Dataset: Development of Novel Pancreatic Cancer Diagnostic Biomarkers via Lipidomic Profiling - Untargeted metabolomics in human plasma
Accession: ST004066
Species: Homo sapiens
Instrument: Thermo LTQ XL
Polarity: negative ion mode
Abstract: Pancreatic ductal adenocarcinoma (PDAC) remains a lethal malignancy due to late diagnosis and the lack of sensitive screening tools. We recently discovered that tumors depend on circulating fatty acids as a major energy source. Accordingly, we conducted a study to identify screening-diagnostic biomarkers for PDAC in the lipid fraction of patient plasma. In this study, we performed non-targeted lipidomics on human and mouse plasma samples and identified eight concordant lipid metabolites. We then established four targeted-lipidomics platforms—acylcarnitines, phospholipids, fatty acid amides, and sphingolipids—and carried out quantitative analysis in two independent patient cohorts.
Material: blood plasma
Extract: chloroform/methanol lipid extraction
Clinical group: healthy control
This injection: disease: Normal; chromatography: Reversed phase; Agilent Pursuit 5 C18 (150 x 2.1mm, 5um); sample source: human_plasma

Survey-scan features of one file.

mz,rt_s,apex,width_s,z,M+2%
89.0,3,5.2e4,6,-,-
89.0,16,5.7e4,10,-,-
91.0,22,1.1e6,3,-,-
89.0,29,5.0e4,5,-,-
91.0,38,7.6e5,5,-,-
91.0,43,5.6e5,6,-,-
89.0,45,5.3e4,6,-,-
91.0,61,4.4e5,4,-,-
250.1,61,7.5e4,61,-,-
187.1,61,6.2e4,54,-,-
162.8,67,6.8e5,2,-,-
160.8,67,6.6e5,2,-,-
154.9,67,3.4e5,2,-,-
156.9,67,2.2e5,2,-,-
152.9,69,1.4e6,4,-,-
154.9,69,4.8e5,3,-,-
166.9,69,3.6e5,2,-,-
108.9,69,3.5e5,2,-,-
94.9,70,1.6e6,7,-,-
150.9,70,1.5e6,4,-,-
92.9,70,1.3e6,8,-,-
268.8,70,1.1e6,4,-,-
210.8,70,8.6e5,4,-,-
208.8,70,6.9e5,4,-,-
270.8,70,6.3e5,4,-,-
266.8,70,6.3e5,4,-,-
284.8,70,4.2e5,2,-,-
212.8,70,4.1e5,3,-,-
215.0,70,4.1e6,10,-,-
217.0,70,1.3e6,9,-,-
187.0,70,3.5e5,6,-,-
91.0,71,6.6e5,17,-,-
220.9,72,3.0e5,6,-,-
218.9,72,3.4e5,5,-,-
103.0,74,1.9e6,12,-,-
228.9,74,3.9e5,10,-,-
230.9,74,2.4e5,5,-,-
105.0,76,6.6e5,11,-,-
170.9,76,5.5e5,10,-,-
113.0,77,3.6e6,8,-,-
238.9,77,5.9e5,8,-,-
129.0,77,3.3e5,5,-,-
306.9,77,2.6e5,3,-,-
179.1,78,1.8e6,11,-,-
225.1,78,1.5e6,11,-,-
181.0,78,6.9e5,6,-,-
249.0,78,5.8e5,5,-,-
209.0,79,3.0e5,15,-,-
157.0,80,4.5e5,7,-,-
269.1,80,4.1e5,11,-,-
89.0,82,4.5e5,13,-,-
147.0,82,4.5e5,5,-,-
167.0,83,4.6e5,10,-,-
210.8,85,2.4e5,11,-,-
190.0,85,1.6e5,3,-,-
187.0,86,1.8e5,17,-,-
108.9,86,1.6e5,8,-,-
154.9,86,1.3e5,2,-,-
367.2,87,6.2e5,3,-,-
150.9,87,4.5e5,23,-,-
129.1,87,4.4e5,6,-,-
160.8,91,1.1e6,22,-,-
162.8,91,9.8e5,23,-,-
197.8,91,5.5e5,25,-,-
152.9,91,4.5e5,21,-,-
195.8,91,4.2e5,23,-,-
164.8,91,3.0e5,22,-,-
199.8,91,2.5e5,23,-,-
171.1,91,2.4e5,4,-,-
369.2,92,2.3e5,8,-,-
336.2,92,1.4e5,3,-,-
242.2,102,6.2e5,7,-,-
278.2,102,2.6e5,5,-,-
309.1,108,5.6e5,8,-,-
420.2,110,4.1e6,11,1,-
410.2,110,3.8e6,14,1,-
412.2,110,1.2e6,14,1,-
374.2,110,5.2e5,11,-,-
239.1,114,4.9e5,9,-,-
307.1,116,4.8e5,7,-,-
91.0,121,7.9e5,4,-,-
199.8,121,2.0e5,22,-,-
154.9,121,1.5e5,13,-,-
152.9,121,2.2e5,28,-,-
164.9,125,1.5e5,14,-,-
293.2,132,2.2e6,9,1,-
329.2,132,8.6e5,9,-,-
191.1,132,5.6e5,8,-,-
239.1,132,3.7e5,7,-,-
331.1,132,2.6e5,9,-,-
351.1,132,2.5e5,9,-,-
91.0,134,7.6e5,7,-,-
164.9,134,1.7e5,23,-,-
154.9,135,1.2e5,20,-,-
257.8,139,2.3e5,24,-,-
164.9,139,1.9e5,46,-,-
344.0,139,1.5e5,61,-,-
213.0,139,1.3e5,67,-,-
221.8,139,1.2e5,16,-,-
219.8,140,1.7e5,19,-,-
91.0,141,1.1e6,5,-,-
255.8,141,2.4e5,34,-,-
187.1,147,7.8e4,8,-,-
169.0,149,5.4e4,18,-,-
267.1,156,1.5e5,7,-,-
91.0,158,6.8e5,4,-,-
105.0,158,1.5e5,60,-,-
141.0,158,8.0e4,21,-,-
160.9,158,7.1e4,9,-,-
187.1,158,6.7e4,9,-,-
119.9,160,4.5e4,9,-,-
159.0,161,4.9e4,6,-,-
249.0,162,5.3e4,4,-,-
265.1,167,3.7e5,8,-,-
187.1,167,9.3e4,28,-,-
232.9,167,6.5e4,23,-,-
91.0,168,4.0e5,9,-,-
175.0,168,2.4e5,66,-,-
297.2,168,1.1e5,12,-,-
201.1,168,8.7e4,38,-,-
238.9,168,8.1e4,32,-,-
233.2,170,2.3e5,7,-,-
242.9,170,8.2e4,37,-,-
169.0,173,5.0e4,11,-,-
277.1,175,7.8e4,5,-,-
215.2,178,8.1e4,35,-,-
113.0,184,9.1e5,103,-,-
311.2,184,3.6e5,10,1,-
239.1,184,3.0e5,6,-,-
181.0,184,1.5e5,67,-,-
421.2,188,8.4e4,4,-,-
91.0,192,6.0e5,7,-,-
243.2,192,1.3e5,31,-,-
449.3,193,2.9e5,7,-,-
391.3,194,7.4e6,6,1,3
427.3,194,2.2e6,6,1,-
429.3,194,7.1e5,6,1,-
459.3,194,3.6e5,6,-,-
454.3,194,2.9e5,5,-,-
325.2,199,4.3e5,10,1,-
105.0,199,7.5e4,21,-,-
241.2,199,7.3e4,4,-,-
293.2,201,2.5e5,7,-,-
250.1,202,8.5e5,7,1,-
323.2,208,4.4e5,4,-,-
313.1,208,3.6e5,5,-,-
315.1,208,1.4e5,5,-,-
277.2,208,1.1e5,4,-,-
339.2,212,4.2e5,8,1,-
229.2,212,1.2e5,79,-,-
238.9,212,5.2e4,5,-,-
170.9,212,4.9e4,5,-,-
243.2,217,1.4e5,30,-,-
512.3,220,2.7e5,5,-,-
449.3,220,8.5e4,4,-,-
145.1,220,5.7e4,14,-,-
586.3,220,2.6e5,5,1,-
498.3,222,8.1e4,4,-,-
562.3,223,6.5e4,2,-,-
271.2,225,2.4e5,40,-,-
257.2,225,2.3e5,44,-,-
249.0,225,9.2e4,28,-,-
283.2,225,7.0e4,13,-,-
473.3,229,5.4e5,6,1,-
538.3,229,4.6e5,5,1,-
378.2,229,1.2e5,4,-,-
201.1,229,9.5e4,53,-,-
269.2,229,7.5e4,19,-,-
215.2,230,8.0e4,51,-,-
187.1,231,1.0e5,52,-,-
297.2,231,1.3e5,24,-,-
565.3,231,8.1e4,3,-,-
249.1,233,3.4e5,5,-,-
612.3,234,2.1e5,4,-,-
283.2,234,5.9e4,5,-,-
524.3,236,2.8e5,5,1,-
588.3,236,2.3e5,5,-,-
500.3,237,1.7e5,4,-,-
285.2,237,2.6e5,33,-,-
311.3,238,7.1e4,17,-,-
564.3,238,1.4e6,5,1,-
554.3,238,1.1e5,5,-,-
476.3,239,4.5e5,4,1,-
369.2,243,8.5e4,3,-,-
379.2,243,1.8e5,4,-,-
590.3,247,6.9e4,2,-,-
159.1,247,5.1e4,6,-,-
566.3,248,7.7e4,3,-,-
540.3,251,2.7e6,6,1,5
452.3,252,2.7e5,5,1,-
530.3,252,1.3e5,8,-,-
339.2,254,5.7e5,4,1,-
173.1,254,1.6e5,16,-,-
145.1,254,6.9e4,7,-,-
297.2,256,1.0e5,7,-,-
566.3,256,7.3e5,5,1,-
313.3,256,2.4e5,5,-,-
478.3,256,1.1e5,2,-,-
556.3,256,6.8e4,3,-,-
301.2,258,2.5e5,4,-,-
243.2,258,8.4e4,21,-,-
215.2,258,7.1e4,14,-,-
311.3,258,6.9e4,15,-,-
271.2,259,6.6e5,4,1,-
436.3,263,9.6e4,2,-,-
187.1,264,7.5e4,15,-,-
524.3,264,7.5e4,4,-,-
465.3,266,1.3e5,8,-,-
229.2,266,9.5e4,22,-,-
103.0,266,9.0e4,17,-,-
325.3,266,7.7e4,17,-,-
554.3,266,7.5e4,3,-,-
353.3,266,6.1e4,10,-,-
249.0,267,7.6e4,8,-,-
365.2,270,2.0e5,4,-,-
327.2,270,1.1e6,4,1,-
363.2,270,6.1e5,4,1,-
395.2,270,9.6e4,3,-,-
283.2,270,6.3e4,2,-,-
735.6,271,6.6e4,4,-,-
303.2,273,2.4e5,4,-,-
659.5,273,1.7e5,7,-,-
479.4,274,1.5e5,8,-,-
509.3,274,1.2e5,4,-,-
341.3,275,2.5e5,14,-,-
349.3,276,1.2e6,4,1,-
351.3,276,3.6e5,4,-,-
181.0,276,1.4e5,4,-,-
391.3,276,1.2e5,2,-,-
249.0,276,9.3e4,2,-,-
359.3,276,2.4e5,3,-,-
313.3,277,3.3e5,23,-,-
279.2,277,5.8e5,3,1,-
327.3,278,3.6e5,15,-,-
299.3,278,2.5e5,29,-,-
342.3,278,8.6e4,2,-,-
257.2,279,8.5e4,17,-,-
480.3,279,2.2e5,4,-,-
329.2,279,1.5e5,3,-,-
568.4,280,9.9e5,5,1,-
493.4,281,7.7e4,8,-,-
465.3,281,9.7e5,8,1,-
173.1,281,1.5e5,10,-,-
187.1,281,9.2e4,11,-,-
201.1,281,8.4e4,10,-,-
243.2,281,7.5e4,12,-,-
215.2,281,7.0e4,8,-,-
229.2,282,9.4e4,11,-,-
479.3,288,1.9e5,8,-,-
103.0,288,6.7e4,6,-,-
341.3,292,4.2e5,3,1,-
297.2,292,9.7e4,2,-,-
355.3,292,4.4e5,3,1,-
255.2,292,3.8e5,3,-,-
369.3,292,3.3e5,3,-,-
313.3,292,2.1e5,9,-,-
353.3,292,1.4e5,9,-,-
367.3,292,1.2e5,10,-,-
381.3,292,1.2e5,10,-,-
325.3,292,1.1e5,5,-,-
271.2,292,9.1e4,18,-,-
327.3,293,4.5e5,7,-,-
339.3,293,1.3e5,9,-,-
139.0,296,7.1e4,2,-,-
281.2,297,9.8e5,4,1,-
113.0,297,8.3e5,14,-,-
355.3,297,3.9e5,7,-,-
369.3,297,3.4e5,9,-,-
317.2,297,1.7e5,5,-,-
395.3,297,8.9e4,6,-,-
493.3,298,3.2e5,6,1,-
181.0,298,2.1e5,12,-,-
383.3,298,2.0e5,13,-,-
249.0,298,1.7e5,12,-,-
397.4,298,9.4e4,10,-,-
334.3,300,1.6e5,3,-,-
139.0,300,5.8e4,4,-,-
393.3,300,2.5e5,4,-,-
187.1,300,7.8e4,5,-,-
229.2,301,9.0e4,18,-,-
271.2,301,7.4e4,5,-,-
215.2,301,6.2e4,4,-,-
201.1,302,6.5e4,22,-,-
377.3,306,1.4e6,5,1,-
379.3,306,4.3e5,5,1,-
387.3,306,2.6e5,4,-,-
404.3,306,1.8e5,4,-,-
346.2,306,3.4e5,5,-,-
564.3,306,3.3e5,5,1,-
103.0,306,8.2e4,25,-,-
215.1,311,5.5e4,16,-,-
173.1,312,1.0e5,17,-,-
187.1,312,6.7e4,12,-,-
243.2,312,6.4e4,12,-,-
215.2,312,5.3e4,10,-,-
250.1,312,5.1e4,12,-,-
173.1,315,1.1e5,8,-,-
229.2,321,7.0e4,3,-,-
419.3,324,5.3e4,11,-,-
283.3,326,1.6e5,5,-,-
397.4,326,1.5e5,12,-,-
319.2,326,6.0e4,2,-,-
369.3,327,1.9e5,14,-,-
411.4,327,1.2e5,14,-,-
139.0,327,8.0e4,52,-,-
409.4,327,5.3e4,3,-,-
372.3,327,2.8e5,4,1,29
381.3,327,6.1e4,5,-,-
353.3,328,5.1e4,4,-,-
173.1,330,8.0e4,41,-,-
229.2,331,1.1e5,10,-,-
243.2,331,9.1e4,12,-,-
201.1,331,8.4e4,6,-,-
187.1,331,8.3e4,6,-,-
299.3,331,7.6e4,31,-,-
313.3,331,6.9e4,31,-,-
229.2,334,9.9e4,7,-,-
257.2,334,9.4e4,13,-,-
271.2,334,7.5e4,31,-,-
187.1,335,1.1e5,47,-,-
243.2,335,9.4e4,28,-,-
215.1,335,7.4e4,18,-,-
201.1,335,6.3e4,46,-,-
405.3,336,8.7e4,6,-,-
605.4,338,9.6e4,4,-,-
419.3,338,8.7e4,16,-,-
433.3,338,7.6e4,13,-,-
447.4,338,6.5e4,12,-,-
885.5,341,6.7e4,9,-,-
344.0,343,3.4e4,5,-,-
341.3,352,3.1e4,7,-,-
355.3,354,4.8e4,14,-,-
213.0,359,3.8e4,13,-,-
103.0,362,4.8e4,26,-,-
249.0,363,3.8e4,10,-,-
719.5,370,9.2e4,7,-,-
201.1,370,7.2e4,41,-,-
257.2,370,6.9e4,5,-,-
327.3,370,4.3e4,57,-,-
293.2,370,4.1e4,41,-,-
425.4,370,3.9e4,36,-,-
215.2,371,5.7e4,38,-,-
271.2,372,5.7e4,53,-,-
643.6,372,7.6e4,5,-,-
341.3,372,3.8e4,40,-,-
745.5,378,1.0e5,7,1,-
215.2,378,5.4e4,5,-,-
173.1,381,1.3e5,45,-,-
215.2,384,5.2e4,8,-,-
425.4,385,2.5e4,5,-,-
103.0,387,2.5e4,9,-,-
355.3,388,2.7e4,8,-,-
181.0,389,3.8e4,17,-,-
397.4,389,3.2e4,6,-,-
173.1,392,1.5e5,10,-,-
187.1,392,8.9e4,61,-,-
201.1,392,8.1e4,29,-,-
229.2,392,7.8e4,22,-,-
257.2,392,6.7e4,27,-,-
733.5,392,4.8e4,6,-,-
215.2,394,6.2e4,7,-,-
159.1,397,5.4e4,45,-,-
215.2,397,5.0e4,13,-,-
145.1,397,5.0e4,49,-,-
131.1,397,2.9e4,20,-,-
383.4,397,2.8e4,6,-,-
138.0,399,4.1e4,33,-,-
824.5,403,1.0e5,9,1,-
169.0,403,2.6e4,64,-,-
341.3,405,1.7e4,5,-,-
91.0,409,1.5e4,12,-,-
747.6,413,2.5e5,8,1,11
737.5,413,1.5e4,6,-,-
850.6,419,8.1e4,8,1,18
762.5,422,1.6e4,3,-,-
425.4,422,1.6e4,3,-,-
313.3,423,1.2e4,14,-,-
327.3,423,1.2e4,9,-,-
776.5,424,1.9e4,4,-,-
826.6,429,1.1e5,7,1,14
802.6,438,1.7e5,12,1,12
250.1,445,1.3e5,38,1,-
201.1,445,4.3e4,10,-,-
215.2,445,3.2e4,9,-,-
138.0,445,2.9e4,9,-,-
293.2,445,2.0e4,6,-,-
239.1,445,2.0e4,14,-,-
173.1,446,7.9e4,11,-,-
187.1,446,4.9e4,9,-,-
145.1,446,3.8e4,8,-,-
131.1,446,1.9e4,9,-,-
852.6,452,2.5e4,4,-,-
313.3,454,2.4e4,13,-,-
722.5,455,1.3e5,6,1,-
395.4,457,6.7e4,10,-,-
381.4,457,5.8e4,10,-,-
409.4,457,5.5e4,10,-,-
423.4,457,4.8e4,10,-,-
437.4,457,4.1e4,9,-,-
828.6,457,3.9e4,20,-,-
